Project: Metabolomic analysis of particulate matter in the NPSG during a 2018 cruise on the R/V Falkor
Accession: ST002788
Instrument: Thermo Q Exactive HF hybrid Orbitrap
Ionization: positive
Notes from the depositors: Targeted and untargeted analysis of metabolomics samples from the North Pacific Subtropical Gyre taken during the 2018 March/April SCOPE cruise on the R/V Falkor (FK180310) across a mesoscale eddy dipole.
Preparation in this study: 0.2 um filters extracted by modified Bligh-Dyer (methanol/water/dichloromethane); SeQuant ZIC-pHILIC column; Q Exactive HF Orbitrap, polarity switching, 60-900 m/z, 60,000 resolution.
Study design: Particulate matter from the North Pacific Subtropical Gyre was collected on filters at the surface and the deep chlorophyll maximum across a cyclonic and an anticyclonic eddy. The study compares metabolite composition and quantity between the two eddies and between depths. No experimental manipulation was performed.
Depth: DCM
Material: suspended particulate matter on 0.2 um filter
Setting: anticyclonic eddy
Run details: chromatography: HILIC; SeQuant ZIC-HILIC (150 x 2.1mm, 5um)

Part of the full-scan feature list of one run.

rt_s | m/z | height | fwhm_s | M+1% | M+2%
2 | 61.029 | 9.5e5 | 5 | - | -
5 | 99.056 | 3.0e6 | 5 | - | -
5 | 179.093 | 1.5e6 | 5 | - | -
5 | 112.051 | 1.0e6 | 5 | - | -
5 | 71.061 | 5.7e5 | 4 | - | -
7 | 114.092 | 3.8e7 | 4 | 7 | -
7 | 123.041 | 1.4e7 | 4 | 4 | 15
7 | 86.061 | 4.4e6 | 4 | - | -
7 | 101.071 | 3.8e6 | 3 | - | -
7 | 130.086 | 3.6e6 | 4 | - | -
7 | 94.046 | 3.2e6 | 4 | - | -
7 | 124.087 | 2.6e6 | 5 | - | -
7 | 110.072 | 2.4e6 | 3 | - | -
7 | 128.082 | 2.1e6 | 4 | - | -
7 | 74.061 | 1.9e6 | 5 | - | -
7 | 98.072 | 1.8e6 | 5 | - | -
7 | 124.041 | 1.7e6 | 6 | - | -
7 | 140.082 | 1.6e6 | 5 | - | -
7 | 126.103 | 1.5e6 | 4 | - | -
7 | 61.040 | 1.5e6 | 5 | - | -
7 | 113.072 | 1.4e6 | 4 | - | -
7 | 138.103 | 1.4e6 | 4 | - | -
7 | 163.098 | 1.3e6 | 5 | - | -
7 | 142.098 | 1.3e6 | 4 | - | -
7 | 151.098 | 1.3e6 | 4 | - | -
7 | 99.092 | 1.2e6 | 4 | - | -
7 | 126.066 | 1.1e6 | 5 | - | -
7 | 89.035 | 1.1e6 | 6 | - | -
7 | 122.072 | 1.0e6 | 4 | - | -
7 | 117.066 | 1.0e6 | 5 | - | -
7 | 136.087 | 9.1e5 | 5 | - | -
7 | 100.051 | 8.8e5 | 4 | - | -
7 | 75.056 | 8.4e5 | 4 | - | -
7 | 231.116 | 8.0e5 | 6 | - | -
7 | 167.093 | 7.2e5 | 4 | - | -
7 | 60.045 | 6.4e5 | 4 | - | -
7 | 153.077 | 6.3e5 | 4 | - | -
7 | 144.113 | 6.1e5 | 5 | - | -
7 | 95.061 | 5.9e5 | 5 | - | -
7 | 149.082 | 5.9e5 | 7 | - | -
7 | 125.071 | 5.9e5 | 6 | - | -
7 | 137.082 | 5.3e5 | 6 | - | -
7 | 125.082 | 5.3e5 | 4 | - | -
7 | 108.056 | 4.9e5 | 7 | - | -
7 | 141.102 | 4.4e5 | 5 | - | -
7 | 152.082 | 4.3e5 | 5 | - | -
7 | 95.044 | 3.9e5 | 3 | - | -
7 | 76.040 | 3.9e5 | 6 | - | -
7 | 69.045 | 3.9e5 | 5 | - | -
7 | 197.104 | 3.6e5 | 5 | - | -
7 | 138.066 | 3.5e5 | 5 | - | -
7 | 111.092 | 1.1e9 | 3 | - | -
7 | 88.076 | 9.9e7 | 3 | - | -
7 | 72.081 | 6.1e7 | 5 | - | -
7 | 96.081 | 4.1e7 | 4 | - | -
7 | 87.092 | 3.6e7 | 3 | - | -
7 | 112.076 | 3.3e7 | 4 | - | -
7 | 131.118 | 2.2e7 | 3 | - | -
7 | 70.066 | 2.0e7 | 4 | - | -
7 | 85.077 | 2.0e7 | 4 | - | -
7 | 164.067 | 1.9e7 | 4 | - | -
7 | 98.097 | 1.1e7 | 5 | - | -
7 | 116.107 | 8.4e6 | 5 | - | -
7 | 97.077 | 5.5e6 | 4 | - | -
7 | 100.113 | 3.8e6 | 5 | - | -
7 | 83.061 | 3.8e6 | 5 | - | -
7 | 155.118 | 3.6e6 | 4 | - | -
7 | 171.113 | 2.3e6 | 3 | - | -
7 | 141.051 | 1.9e6 | 4 | - | -
7 | 118.087 | 1.8e6 | 5 | - | -
7 | 94.066 | 1.8e6 | 5 | - | -
7 | 109.077 | 1.1e6 | 4 | - | -
7 | 127.087 | 9.7e5 | 5 | - | -
7 | 80.050 | 9.3e5 | 8 | - | -
7 | 118.065 | 9.2e5 | 9 | - | -
7 | 122.007 | 8.6e5 | 3 | - | -
7 | 140.107 | 6.6e5 | 3 | - | -
7 | 167.155 | 4.0e5 | 3 | - | -
7 | 139.087 | 3.9e5 | 4 | - | -
8 | 74.097 | 1.1e7 | 40 | 6 | -
8 | 128.954 | 2.4e6 | 5 | - | -
8 | 62.982 | 9.0e5 | 4 | - | -
8 | 166.098 | 5.4e5 | 5 | - | -
8 | 150.103 | 4.7e5 | 5 | - | -
8 | 248.150 | 4.1e5 | 16 | - | -
8 | 260.150 | 3.8e5 | 4 | - | -
8 | 230.140 | 3.2e5 | 4 | - | -
8 | 102.092 | 3.0e5 | 440 | - | -
11 | 292.212 | 3.6e5 | 116 | - | -
14 | 262.165 | 5.3e5 | 399 | 15 | -
15 | 320.207 | 8.9e5 | 118 | - | -
15 | 290.196 | 6.6e5 | 117 | 16 | -
15 | 276.181 | 5.8e5 | 175 | - | -
15 | 294.191 | 5.8e5 | 125 | - | -
15 | 324.077 | 5.2e5 | 34 | - | -
15 | 394.244 | 4.6e5 | 83 | 20 | -
15 | 316.212 | 3.1e5 | 118 | - | -
16 | 336.202 | 1.1e6 | 84 | - | -
16 | 362.217 | 7.7e5 | 118 | - | -
16 | 308.207 | 4.5e5 | 122 | - | -
16 | 376.233 | 4.5e5 | 118 | - | -
16 | 332.207 | 4.1e5 | 117 | - | -
16 | 392.228 | 3.7e5 | 175 | 22 | -
16 | 322.223 | 3.4e5 | 67 | - | -
16 | 304.212 | 3.3e5 | 118 | - | -
16 | 274.201 | 3.1e5 | 117 | - | -
17 | 309.041 | 7.0e5 | 66 | - | -
17 | 292.176 | 4.5e5 | 131 | - | -
18 | 392.265 | 4.2e5 | 67 | - | -
18 | 322.186 | 3.8e5 | 244 | - | -
18 | 404.265 | 3.5e5 | 83 | - | -
18 | 360.238 | 2.8e5 | 117 | - | -
19 | 367.094 | 1.3e6 | 46 | - | -
19 | 306.191 | 1.2e6 | 119 | 17 | -
19 | 324.202 | 1.1e6 | 67 | 16 | -
19 | 352.233 | 1.0e6 | 116 | 19 | -
19 | 364.233 | 1.0e6 | 116 | 20 | -
19 | 350.218 | 7.0e5 | 123 | 19 | -
19 | 334.223 | 6.1e5 | 117 | 18 | -
19 | 408.259 | 6.0e5 | 83 | - | -
19 | 338.217 | 4.8e5 | 67 | 18 | -
19 | 348.238 | 4.8e5 | 98 | - | -
19 | 366.249 | 4.6e5 | 102 | - | -
19 | 420.259 | 4.1e5 | 84 | - | -
19 | 390.249 | 4.1e5 | 83 | - | -
19 | 378.249 | 4.1e5 | 83 | - | -
19 | 422.275 | 3.9e5 | 68 | - | -
19 | 284.197 | 3.9e5 | 58 | - | -
19 | 348.202 | 3.9e5 | 175 | - | -
19 | 320.171 | 3.1e5 | 83 | - | -
19 | 336.238 | 3.0e5 | 91 | - | -
19 | 436.255 | 2.9e5 | 91 | - | -
20 | 406.244 | 3.6e5 | 84 | 24 | -
20 | 438.270 | 3.4e5 | 83 | - | -
23 | 378.212 | 3.7e5 | 293 | - | -
24 | 346.223 | 4.9e5 | 117 | - | -
24 | 318.228 | 3.5e5 | 107 | - | -
24 | 410.275 | 3.1e5 | 67 | - | -
25 | 380.228 | 6.7e5 | 91 | - | -
25 | 382.244 | 4.6e5 | 83 | - | -
25 | 149.117 | 4.5e5 | 238 | - | -
25 | 149.014 | 2.7e5 | 66 | - | -
26 | 341.104 | 2.1e6 | 91 | - | -
26 | 135.102 | 1.5e6 | 1244 | 8 | -
26 | 318.191 | 5.6e5 | 377 | - | -
30 | 304.176 | 4.6e5 | 295 | 15 | -
51 | 296.046 | 1.3e7 | 100 | 4 | -
53 | 269.035 | 1.6e6 | 99 | - | -
106 | 172.133 | 4.0e5 | 27 | - | -
107 | 432.280 | 3.1e5 | 7 | - | -
108 | 388.254 | 6.2e5 | 7 | 18 | -
109 | 289.249 | 5.9e5 | 6 | 16 | -
110 | 226.180 | 1.3e6 | 6 | 15 | -
110 | 244.191 | 1.0e6 | 6 | 12 | -
111 | 344.228 | 9.8e5 | 7 | 17 | -
114 | 300.202 | 9.9e5 | 7 | 14 | -
114 | 283.175 | 4.7e5 | 7 | - | -
116 | 100.076 | 1.1e6 | 513 | - | -
116 | 212.165 | 3.1e5 | 7 | - | -
117 | 239.149 | 1.3e6 | 6 | 9 | -
117 | 256.176 | 4.7e5 | 7 | - | -
120 | 109.102 | 5.3e5 | 420 | - | -
121 | 246.170 | 3.5e5 | 202 | - | -
122 | 195.123 | 1.3e6 | 5 | - | -
123 | 95.086 | 6.5e5 | 484 | 9 | -
123 | 183.102 | 6.4e5 | 436 | 11 | -
123 | 227.128 | 4.9e5 | 450 | 14 | -
123 | 198.149 | 4.1e5 | 4 | - | -
123 | 167.107 | 2.8e5 | 430 | - | -
124 | 138.091 | 5.7e6 | 131 | 8 | -
124 | 227.175 | 6.0e5 | 5 | - | -
124 | 239.139 | 4.1e5 | 15 | - | -
125 | 202.180 | 4.4e5 | 40 | - | -
127 | 152.071 | 1.6e6 | 18 | - | -
129 | 151.097 | 4.7e5 | 21 | - | -
129 | 124.076 | 3.5e5 | 158 | - | -
136 | 124.041 | 8.3e5 | 81 | - | -
136 | 206.139 | 3.0e5 | 21 | - | -
141 | 182.118 | 7.0e5 | 29 | 11 | -
149 | 123.056 | 3.9e5 | 24 | - | -
172 | 188.128 | 4.1e5 | 54 | - | -
173 | 170.118 | 5.1e5 | 51 | - | -
174 | 125.096 | 2.8e5 | 455 | - | -
180 | 353.936 | 9.0e5 | 250 | - | -
180 | 355.935 | 4.3e5 | 236 | - | -
180 | 233.915 | 4.2e5 | 16 | - | -
181 | 144.982 | 3.2e6 | 378 | 5 | 45
181 | 235.913 | 3.8e5 | 17 | - | -
187 | 139.050 | 4.7e5 | 21 | - | -
188 | 121.040 | 7.3e5 | 21 | 7 | -
191 | 171.084 | 2.0e6 | 16 | 8 | -
191 | 153.074 | 1.4e6 | 16 | 8 | -
192 | 124.039 | 4.5e5 | 19 | - | -
193 | 150.113 | 4.7e5 | 24 | - | -
208 | 181.127 | 3.1e5 | 22 | - | -
212 | 268.104 | 1.9e6 | 19 | 10 | -
212 | 273.089 | 4.2e5 | 19 | - | -
215 | 179.107 | 2.9e5 | 454 | - | -
215 | 181.122 | 2.8e5 | 475 | - | -
221 | 123.100 | 4.5e5 | 314 | - | -
228 | 139.053 | 3.4e5 | 16 | - | -
230 | 138.056 | 2.6e7 | 16 | 5 | -
230 | 136.062 | 2.6e6 | 16 | 6 | -
230 | 137.059 | 3.9e5 | 15 | - | -
231 | 388.037 | 6.2e5 | 15 | - | -
231 | 433.095 | 3.3e5 | 16 | - | -
233 | 139.075 | 4.9e5 | 360 | - | -
244 | 181.102 | 3.1e5 | 18 | - | -
260 | 166.086 | 3.9e5 | 26 | - | -
262 | 120.081 | 3.0e5 | 21 | - | -
263 | 154.053 | 7.1e5 | 14 | - | -
272 | 137.096 | 4.6e5 | 486 | - | -
272 | 192.123 | 2.8e5 | 19 | - | -
285 | 61.040 | 8.5e5 | 234 | - | -
287 | 112.051 | 1.3e6 | 18 | - | -
288 | 137.046 | 1.3e6 | 19 | 7 | -
297 | 144.102 | 2.4e6 | 21 | 8 | -
304 | 132.102 | 5.7e6 | 24 | 7 | -
304 | 206.139 | 3.2e5 | 28 | - | -
307 | 326.056 | 4.1e5 | 23 | - | -
309 | 76.076 | 2.8e7 | 20 | 3 | -
309 | 151.144 | 9.2e5 | 13 | - | -
310 | 401.125 | 7.4e5 | 14 | - | -
311 | 130.159 | 5.8e5 | 21 | - | -
314 | 162.113 | 5.0e5 | 30 | - | -
319 | 127.073 | 7.2e6 | 18 | 3 | -
319 | 184.064 | 4.3e5 | 16 | - | -
322 | 112.051 | 1.6e6 | 18 | 5 | -
323 | 117.049 | 9.3e6 | 17 | 2 | 2
323 | 121.101 | 4.7e5 | 493 | - | -
323 | 233.090 | 3.2e5 | 11 | - | -
327 | 90.092 | 5.4e5 | 16 | - | -
329 | 180.008 | 7.1e5 | 21 | - | -
329 | 123.100 | 4.4e5 | 271 | - | -
329 | 181.012 | 3.4e7 | 20 | 3 | -
329 | 179.005 | 2.7e6 | 20 | - | -
329 | 92.037 | 1.0e6 | 337 | - | -
336 | 290.160 | 3.3e5 | 476 | - | -
338 | 204.123 | 5.8e5 | 33 | 11 | -
339 | 141.066 | 5.2e5 | 19 | - | -
343 | 157.097 | 1.0e6 | 24 | 9 | -
343 | 133.099 | 3.4e5 | 20 | - | -
343 | 176.140 | 3.1e5 | 16 | - | -
344 | 118.086 | 2.0e8 | 20 | 6 | -
344 | 124.100 | 2.2e7 | 19 | - | -
344 | 312.041 | 8.6e5 | 317 | - | -
344 | 119.084 | 7.2e5 | 18 | - | -
344 | 123.097 | 5.4e5 | 21 | - | -
345 | 122.097 | 4.8e6 | 610 | - | -
346 | 211.133 | 3.7e5 | 455 | - | -
348 | 334.186 | 4.7e5 | 477 | - | -
348 | 278.160 | 3.8e5 | 479 | - | -
349 | 92.037 | 9.9e5 | 204 | - | -
352 | 109.065 | 4.9e5 | 459 | - | -
354 | 111.081 | 8.7e5 | 468 | 10 | -
356 | 153.077 | 8.9e5 | 21 | 9 | -
357 | 123.081 | 2.3e6 | 493 | - | -
357 | 171.102 | 3.2e5 | 460 | - | -
363 | 155.107 | 3.1e5 | 487 | - | -
363 | 125.060 | 2.8e5 | 446 | - | -
363 | 153.091 | 3.7e5 | 463 | - | -
368 | 160.097 | 1.8e6 | 20 | - | -
375 | 138.055 | 8.1e6 | 23 | 7 | -
382 | 186.113 | 3.3e5 | 22 | - | -
390 | 185.092 | 1.0e6 | 18 | 9 | -
391 | 175.108 | 7.6e5 | 22 | 9 | -
391 | 158.081 | 3.3e5 | 22 | - | -
392 | 170.118 | 7.2e5 | 23 | - | -
392 | 209.085 | 5.1e5 | 17 | - | -
399 | 139.050 | 4.2e5 | 35 | - | -
400 | 162.113 | 6.1e6 | 17 | 8 | -
400 | 166.065 | 7.0e5 | 84 | - | -
400 | 152.057 | 2.9e7 | 16 | 5 | -
400 | 155.054 | 7.3e6 | 16 | 4 | -
400 | 153.054 | 5.6e5 | 19 | - | -
400 | 168.066 | 5.5e5 | 195 | - | -
400 | 197.114 | 5.4e5 | 15 | - | -
400 | 177.036 | 5.1e5 | 15 | - | -
400 | 135.030 | 3.1e5 | 15 | - | -
400 | 325.088 | 3.0e5 | 12 | - | -
401 | 174.039 | 1.9e6 | 17 | 6 | -
401 | 169.086 | 9.8e5 | 442 | - | -
401 | 139.075 | 4.9e5 | 115 | - | -
405 | 146.118 | 6.3e5 | 17 | - | -
408 | 148.097 | 2.8e6 | 19 | 7 | -
408 | 236.149 | 8.2e5 | 17 | - | -
410 | 62.061 | 3.6e6 | 383 | - | -
410 | 165.058 | 1.8e6 | 16 | - | -
410 | 180.102 | 9.4e5 | 20 | - | -
410 | 104.071 | 8.3e5 | 149 | - | -
410 | 173.092 | 8.3e5 | 17 | - | -
412 | 118.087 | 7.5e6 | 5 | 5 | -
412 | 121.032 | 7.2e6 | 15 | 5 | 4
412 | 97.065 | 1.3e6 | 493 | - | -
412 | 139.018 | 8.3e5 | 79 | - | -
412 | 97.992 | 7.0e5 | 78 | - | -
412 | 115.076 | 6.2e5 | 479 | - | -
412 | 122.007 | 5.5e5 | 47 | - | -
412 | 141.091 | 3.6e5 | 446 | - | -
413 | 147.048 | 7.9e5 | 16 | - | -
416 | 160.097 | 4.0e6 | 18 | 7 | -
416 | 166.086 | 3.4e5 | 22 | - | -
423 | 122.081 | 1.5e6 | 16 | - | -
423 | 80.132 | 3.0e5 | 17 | - | -
424 | 126.137 | 6.5e5 | 18 | - | -
432 | 181.031 | 6.7e5 | 91 | - | -
435 | 155.082 | 1.2e7 | 15 | 7 | 2
438 | 189.098 | 5.3e5 | 13 | - | -
439 | 172.072 | 3.5e5 | 13 | - | -
443 | 158.118 | 3.7e5 | 18 | - | -
446 | 116.071 | 2.8e6 | 16 | 6 | -
446 | 70.066 | 4.2e5 | 19 | - | -
448 | 123.115 | 3.3e6 | 16 | 6 | -
448 | 186.954 | 4.6e5 | 32 | - | -
449 | 122.109 | 7.7e5 | 16 | - | -
449 | 77.110 | 3.1e5 | 15 | - | -
450 | 143.082 | 2.5e6 | 18 | 7 | -
450 | 227.980 | 1.1e6 | 32 | - | -
450 | 184.956 | 4.2e5 | 34 | - | -
454 | 225.983 | 1.0e6 | 33 | - | -
459 | 144.102 | 2.5e6 | 15 | 8 | -
459 | 152.071 | 1.3e6 | 302 | - | -
460 | 141.051 | 2.0e6 | 118 | - | -
462 | 143.049 | 3.0e5 | 95 | - | -
463 | 123.041 | 1.4e7 | 126 | 4 | 14
463 | 164.067 | 6.4e6 | 124 | 3 | 15
463 | 166.046 | 4.2e5 | 123 | - | -
464 | 124.041 | 1.8e6 | 126 | 7 | 6
464 | 165.068 | 6.3e5 | 124 | - | -
464 | 106.087 | 2.8e5 | 20 | - | -
467 | 82.014 | 8.1e5 | 100 | - | -
467 | 100.025 | 5.9e5 | 80 | 14 | 16
471 | 338.342 | 7.6e5 | 384 | 27 | -
472 | 166.086 | 5.9e5 | 15 | 10 | -
474 | 132.102 | 3.2e7 | 15 | 7 | -
474 | 250.988 | 8.8e6 | 370 | - | -
474 | 265.004 | 7.1e5 | 394 | - | -
474 | 282.279 | 2.9e5 | 407 | - | -
475 | 160.097 | 1.1e6 | 17 | 8 | -
480 | 268.015 | 7.3e5 | 297 | - | -
489 | 162.113 | 3.9e6 | 21 | 7 | -
489 | 193.090 | 7.0e5 | 9 | 12 | -
489 | 131.070 | 2.8e5 | 12 | - | -
490 | 135.047 | 7.2e7 | 15 | 6 | 5
490 | 179.074 | 6.9e5 | 18 | - | -
490 | 136.047 | 5.3e5 | 15 | - | -
490 | 63.027 | 3.1e5 | 15 | - | -
495 | 146.118 | 2.9e6 | 16 | 8 | -
495 | 160.133 | 3.1e5 | 15 | - | -
496 | 129.066 | 5.2e6 | 15 | 6 | -
498 | 94.546 | 3.1e5 | 13 | - | -
505 | 94.546 | 2.8e5 | 15 | - | -
510 | 94.546 | 3.1e5 | 20 | - | -
515 | 236.149 | 1.3e6 | 26 | 10 | -
519 | 101.108 | 2.8e5 | 10 | - | -
520 | 134.081 | 3.2e5 | 17 | - | -
523 | 159.077 | 4.2e5 | 18 | - | -
523 | 94.546 | 3.1e5 | 10 | - | -
524 | 212.095 | 2.4e6 | 175 | - | -
528 | 165.133 | 4.5e5 | 19 | 11 | -
530 | 148.106 | 2.1e6 | 20 | - | -
537 | 74.097 | 1.3e7 | 8 | 4 | -
538 | 176.128 | 9.9e5 | 15 | 10 | -
542 | 116.119 | 3.2e5 | 10 | - | -
543 | 192.123 | 2.7e5 | 16 | - | -
544 | 393.050 | 7.6e5 | 52 | - | -
549 | 874.074 | 2.8e5 | 29 | 87 | 74
550 | 285.047 | 8.2e5 | 51 | - | -
550 | 287.044 | 5.4e5 | 51 | - | -
550 | 269.125 | 3.4e5 | 8 | - | -
550 | 186.160 | 3.4e5 | 7 | - | -
550 | 658.067 | 3.0e5 | 45 | - | -
550 | 114.559 | 3.0e5 | 251 | - | -
550 | 447.052 | 2.9e5 | 31 | - | -
550 | 495.063 | 2.9e5 | 44 | - | -
550 | 418.554 | 2.7e5 | 33 | - | -
550 | 606.062 | 2.7e5 | 29 | - | -
550 | 104.107 | 1.8e7 | 5 | 6 | -
550 | 713.067 | 1.1e7 | 47 | 13 | 78
550 | 711.070 | 9.3e6 | 47 | 15 | -
550 | 717.061 | 4.8e6 | 47 | - | -
550 | 709.073 | 4.6e6 | 47 | 13 | -
550 | 338.050 | 3.1e6 | 55 | - | -
550 | 252.144 | 2.8e6 | 14 | - | -
550 | 719.058 | 2.0e6 | 51 | 7 | -
550 | 446.054 | 1.9e6 | 45 | - | -
550 | 444.057 | 1.6e6 | 44 | 19 | -
550 | 177.044 | 1.3e6 | 53 | - | -
550 | 179.041 | 1.2e6 | 51 | - | -
550 | 448.051 | 1.2e6 | 44 | - | -
550 | 553.059 | 1.2e6 | 32 | - | -
550 | 552.060 | 1.2e6 | 36 | - | -
550 | 342.044 | 1.1e6 | 55 | - | -
550 | 499.057 | 1.1e6 | 43 | - | -
550 | 707.076 | 1.0e6 | 47 | 11 | -
550 | 551.062 | 8.5e5 | 36 | - | -
550 | 497.060 | 8.4e5 | 42 | - | -
550 | 391.053 | 8.1e5 | 46 | - | -
550 | 501.054 | 7.7e5 | 44 | 6 | -
550 | 555.056 | 6.3e5 | 31 | - | -
